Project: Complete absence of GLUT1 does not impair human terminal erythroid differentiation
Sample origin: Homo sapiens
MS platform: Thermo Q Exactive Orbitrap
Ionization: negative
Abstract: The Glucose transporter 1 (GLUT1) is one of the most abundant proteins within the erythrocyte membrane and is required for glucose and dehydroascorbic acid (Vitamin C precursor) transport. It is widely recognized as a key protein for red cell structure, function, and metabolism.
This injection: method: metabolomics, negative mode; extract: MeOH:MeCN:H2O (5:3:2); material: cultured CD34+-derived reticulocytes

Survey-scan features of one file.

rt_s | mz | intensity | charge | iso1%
174 | 614.358 | 5.5e4 | 1 | 31
174 | 462.298 | 2.1e4 | - | -
174 | 755.527 | 1.1e4 | - | -
174 | 168.029 | 7.9e3 | - | -
174 | 539.325 | 7.9e3 | - | -
174 | 219.102 | 7.5e3 | - | -
174 | 476.385 | 7.2e3 | - | -
174 | 655.456 | 6.4e3 | - | -
174 | 152.001 | 5.9e3 | - | -
174 | 154.964 | 6.4e3 | - | -
175 | 91.020 | 3.5e4 | - | -
175 | 99.044 | 7.8e3 | - | -
175 | 195.905 | 9.7e3 | - | -
176 | 705.571 | 4.1e4 | - | -
176 | 118.898 | 2.8e4 | - | -
176 | 110.998 | 1.9e4 | - | -
176 | 120.895 | 1.6e4 | - | -
176 | 118.014 | 1.6e4 | - | -
176 | 821.646 | 1.6e4 | - | -
176 | 573.309 | 1.5e4 | - | -
176 | 199.006 | 1.4e4 | - | -
176 | 515.281 | 1.3e4 | - | -
176 | 340.203 | 9.9e3 | - | -
176 | 616.357 | 9.3e3 | - | -
176 | 313.165 | 8.8e3 | - | -
176 | 241.108 | 8.2e3 | - | -
176 | 152.034 | 7.3e3 | - | -
176 | 211.133 | 7.0e3 | - | -
176 | 297.153 | 5.8e4 | - | -
176 | 353.163 | 3.2e4 | - | -
176 | 441.263 | 3.0e4 | - | -
176 | 180.033 | 2.9e4 | - | -
176 | 427.218 | 2.9e4 | - | -
176 | 152.885 | 2.7e4 | - | -
176 | 248.973 | 2.5e4 | - | -
176 | 131.989 | 2.1e4 | - | -
176 | 236.096 | 1.8e4 | - | -
176 | 746.513 | 1.8e4 | - | -
176 | 613.559 | 1.6e4 | - | -
176 | 166.013 | 1.3e4 | - | -
176 | 149.993 | 1.3e4 | - | -
176 | 796.512 | 1.3e4 | - | -
176 | 125.096 | 1.2e4 | - | -
176 | 741.497 | 1.2e4 | - | -
176 | 443.258 | 1.1e4 | - | -
176 | 687.474 | 8.9e3 | - | -
176 | 145.049 | 6.9e3 | - | -
176 | 141.091 | 6.4e3 | - | -
176 | 112.039 | 6.3e3 | - | -
176 | 323.220 | 6.1e4 | 1 | 18
176 | 561.437 | 4.0e4 | 1 | 35
176 | 725.491 | 4.0e4 | - | -
176 | 337.236 | 3.8e4 | - | -
176 | 313.191 | 2.7e4 | - | -
176 | 533.454 | 2.7e4 | - | -
176 | 897.812 | 2.6e4 | 1 | 60
176 | 778.596 | 2.6e4 | - | -
176 | 309.174 | 2.2e4 | - | -
176 | 123.901 | 2.1e4 | - | -
176 | 191.107 | 2.0e4 | - | -
176 | 744.139 | 1.7e4 | - | -
176 | 122.023 | 1.1e4 | - | -
176 | 169.065 | 1.1e4 | - | -
176 | 772.528 | 1.1e4 | - | -
176 | 79.956 | 1.0e4 | - | -
176 | 221.081 | 9.6e3 | - | -
176 | 373.277 | 8.9e3 | - | -
176 | 97.064 | 8.0e3 | - | -
177 | 495.318 | 2.3e4 | - | -
177 | 271.227 | 1.8e4 | - | -
177 | 722.973 | 1.3e4 | - | -
177 | 130.943 | 1.1e4 | - | -
177 | 672.956 | 9.7e3 | - | -
177 | 118.003 | 9.6e3 | - | -
177 | 257.138 | 8.3e3 | - | -
177 | 127.075 | 7.5e3 | - | -
177 | 128.931 | 7.5e3 | - | -
178 | 331.264 | 1.4e4 | - | -
178 | 692.972 | 1.1e4 | - | -
178 | 99.007 | 9.8e3 | - | -
178 | 231.087 | 9.3e3 | - | -
178 | 393.295 | 7.7e3 | - | -
178 | 136.963 | 7.7e3 | - | -
178 | 229.108 | 7.5e3 | - | -
178 | 91.020 | 2.8e4 | - | -
178 | 259.118 | 6.1e3 | - | -
178 | 539.325 | 5.6e3 | - | -
179 | 163.060 | 7.5e3 | - | -
179 | 116.961 | 6.4e3 | - | -
179 | 387.293 | 7.1e3 | - | -
179 | 862.558 | 6.5e3 | - | -
179 | 697.462 | 4.9e4 | - | -
179 | 844.606 | 2.2e4 | 1 | 43
179 | 197.013 | 1.2e4 | - | -
179 | 327.254 | 1.1e4 | - | -
179 | 581.357 | 1.0e4 | - | -
179 | 611.329 | 9.6e3 | - | -
179 | 73.028 | 9.2e3 | - | -
179 | 216.054 | 8.9e3 | - | -
179 | 598.370 | 8.0e3 | - | -
179 | 403.288 | 7.0e3 | - | -
179 | 640.292 | 6.8e3 | - | -
179 | 562.350 | 6.3e3 | - | -
179 | 219.102 | 6.1e3 | - | -
180 | 762.507 | 5.7e4 | 1 | 56
180 | 686.467 | 4.6e4 | - | -
180 | 723.980 | 3.8e4 | - | -
180 | 195.044 | 1.2e4 | - | -
180 | 461.348 | 1.1e4 | - | -
180 | 643.575 | 9.0e3 | - | -
180 | 696.455 | 8.1e3 | - | -
180 | 864.447 | 7.5e3 | - | -
180 | 221.066 | 7.3e3 | - | -
180 | 139.013 | 6.9e3 | - | -
180 | 593.392 | 5.7e3 | - | -
180 | 91.020 | 3.6e4 | - | -
180 | 447.332 | 1.8e4 | - | -
180 | 437.303 | 1.4e4 | - | -
180 | 161.934 | 1.2e4 | - | -
180 | 405.286 | 1.1e4 | - | -
180 | 525.310 | 9.0e3 | - | -
180 | 257.139 | 7.8e3 | - | -
180 | 559.336 | 7.8e3 | - | -
180 | 227.164 | 7.0e3 | - | -
180 | 141.922 | 5.5e3 | - | -
180 | 115.002 | 9.3e3 | - | -
181 | 718.486 | 8.3e3 | - | -
181 | 136.039 | 5.9e3 | - | -
181 | 179.988 | 7.2e3 | - | -
181 | 170.045 | 5.5e3 | - | -
182 | 585.352 | 1.5e4 | - | -
182 | 762.564 | 1.1e4 | 1 | 60
182 | 753.563 | 9.2e3 | - | -
182 | 902.521 | 7.4e3 | - | -
182 | 267.233 | 2.0e4 | - | -
182 | 709.462 | 1.5e4 | - | -
182 | 212.998 | 1.4e4 | - | -
182 | 205.159 | 1.1e4 | - | -
183 | 307.264 | 4.6e4 | 1 | 18
183 | 330.291 | 1.0e4 | - | -
183 | 241.144 | 6.5e3 | - | -
183 | 750.535 | 6.0e3 | - | -
183 | 796.511 | 6.0e3 | - | -
183 | 113.059 | 5.4e3 | - | -
183 | 158.974 | 3.2e4 | - | -
183 | 381.228 | 2.4e4 | - | -
183 | 537.381 | 2.1e4 | - | -
183 | 417.205 | 1.7e4 | - | -
183 | 146.965 | 1.1e4 | - | -
183 | 229.107 | 7.3e3 | - | -
183 | 130.049 | 6.3e3 | - | -
183 | 680.476 | 6.0e3 | - | -
183 | 195.905 | 5.5e3 | - | -
183 | 427.233 | 2.8e4 | - | -
183 | 700.481 | 2.7e4 | - | -
183 | 126.903 | 1.4e4 | - | -
183 | 162.912 | 1.3e4 | - | -
183 | 722.472 | 1.0e4 | - | -
183 | 90.026 | 7.6e3 | - | -
183 | 155.106 | 6.3e3 | - | -
183 | 561.437 | 6.2e3 | - | -
183 | 96.007 | 6.1e3 | - | -
183 | 173.063 | 5.8e3 | - | -
184 | 74.989 | 9.9e3 | - | -
184 | 645.130 | 5.7e4 | 1 | 55
184 | 297.047 | 4.2e4 | - | -
184 | 314.077 | 3.3e4 | - | -
184 | 315.075 | 2.4e4 | - | -
184 | 655.159 | 1.5e4 | - | -
184 | 848.585 | 9.7e3 | - | -
184 | 255.196 | 7.9e3 | - | -
184 | 224.031 | 7.1e3 | - | -
184 | 331.284 | 6.6e3 | - | -
184 | 131.033 | 6.3e3 | - | -
184 | 243.159 | 6.1e3 | - | -
184 | 99.007 | 5.8e3 | - | -
184 | 228.204 | 5.7e3 | - | -
185 | 378.303 | 9.6e3 | - | -
185 | 98.970 | 9.2e3 | - | -
185 | 127.039 | 8.5e3 | - | -
185 | 423.074 | 6.7e3 | - | -
185 | 311.117 | 6.1e3 | - | -
185 | 479.374 | 1.3e4 | - | -
185 | 150.987 | 9.1e3 | - | -
185 | 443.259 | 6.7e3 | - | -
185 | 119.931 | 5.7e3 | - | -
186 | 513.357 | 1.2e4 | - | -
186 | 271.118 | 6.8e3 | - | -
186 | 718.988 | 5.4e3 | - | -
186 | 169.049 | 4.9e3 | - | -
186 | 367.358 | 3.0e4 | 1 | 28
186 | 599.544 | 1.9e4 | - | -
186 | 68.994 | 1.8e4 | - | -
186 | 696.957 | 9.3e3 | - | -
186 | 786.672 | 8.7e3 | - | -
186 | 163.039 | 5.1e3 | - | -
187 | 700.983 | 1.1e4 | - | -
187 | 475.390 | 1.0e4 | - | -
187 | 753.563 | 8.3e3 | - | -
187 | 560.330 | 7.8e3 | - | -
